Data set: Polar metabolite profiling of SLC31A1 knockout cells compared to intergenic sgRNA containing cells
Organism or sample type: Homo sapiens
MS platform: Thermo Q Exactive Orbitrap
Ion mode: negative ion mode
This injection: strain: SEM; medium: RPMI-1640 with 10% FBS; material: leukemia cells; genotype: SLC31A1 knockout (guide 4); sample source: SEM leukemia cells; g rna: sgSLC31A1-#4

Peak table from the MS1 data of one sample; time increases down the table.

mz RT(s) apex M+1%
413.036 858 1.8e5 -
173.104 859 1.6e6 8
151.004 859 7.3e5 8
522.073 860 3.6e5 23
219.015 860 3.2e5 -
252.999 860 2.5e5 -
138.093 860 2.2e5 -
339.036 860 2.0e5 -
197.009 862 1.0e6 -
183.113 862 8.8e5 -
295.010 862 2.5e5 -
409.063 863 3.1e5 -
387.021 865 3.6e5 -
325.041 865 2.4e5 -
259.009 866 8.5e5 11
212.020 866 6.8e5 12
273.025 867 1.1e6 12
401.036 867 5.3e5 23
298.021 869 3.3e5 -
242.031 871 3.2e5 -
173.009 872 5.6e5 -
305.015 872 3.9e5 -
240.999 876 9.1e5 11
227.020 877 1.6e6 -
329.015 877 3.0e5 -
240.015 877 2.5e5 -
181.014 878 1.5e6 10
241.035 878 3.4e5 -
329.052 879 5.7e5 15
302.016 882 9.2e5 11
170.010 882 2.2e5 -
194.994 884 2.8e5 -
213.999 884 2.2e5 -
213.004 885 4.5e5 10
327.036 885 3.2e5 14
225.999 889 7.3e5 10
275.004 891 6.1e5 12
116.928 892 7.2e5 -
195.906 892 3.8e5 -
231.015 892 3.3e5 -
179.020 892 2.1e5 -
185.009 892 2.0e5 -
194.906 894 2.3e6 -
221.030 894 3.1e5 -
154.015 896 4.1e5 -
112.937 896 3.8e5 -
291.036 897 3.7e5 12
149.009 898 4.0e5 -
258.026 898 2.3e5 -
389.036 901 6.5e5 14
272.883 902 4.9e5 -
258.921 904 1.9e5 -
252.015 905 1.7e5 -
381.031 907 1.7e5 -
325.020 909 5.6e5 16
228.999 911 5.7e5 9
249.025 913 3.7e5 -
209.009 915 9.2e5 11
228.015 916 5.5e5 10
259.010 920 2.3e6 10
187.025 920 8.5e5 8
221.009 920 1.9e5 -
153.019 923 9.7e5 8
348.987 923 1.7e5 -
213.004 925 6.7e5 11
137.024 925 6.2e5 8
155.035 925 4.1e5 -
240.999 926 5.9e5 12
194.994 927 4.1e5 -
139.004 927 2.3e5 -
335.026 928 1.9e6 12
225.004 928 1.9e6 11
151.004 928 4.4e5 -
166.999 928 2.6e5 -
238.983 928 2.0e5 -
381.988 928 1.8e5 -
287.005 929 1.2e6 11
252.999 929 1.1e6 9
268.994 929 1.0e6 13
222.989 929 4.2e5 -
256.010 929 3.8e5 -
178.999 929 3.7e5 -
206.994 929 3.2e5 -
255.015 930 7.6e5 11
286.021 930 2.7e5 -
231.015 932 1.0e6 10
260.874 933 3.0e5 -
276.036 933 2.7e5 -
299.005 933 2.2e5 -
375.021 933 2.1e5 -
320.026 933 2.0e5 -
341.016 934 3.0e5 -
158.925 934 2.5e5 -
318.858 935 9.8e5 -
256.994 935 3.5e5 -
447.042 935 2.1e5 -
443.047 935 1.8e5 -
451.037 936 2.3e5 -
417.031 939 2.1e5 -
115.004 940 2.9e5 -
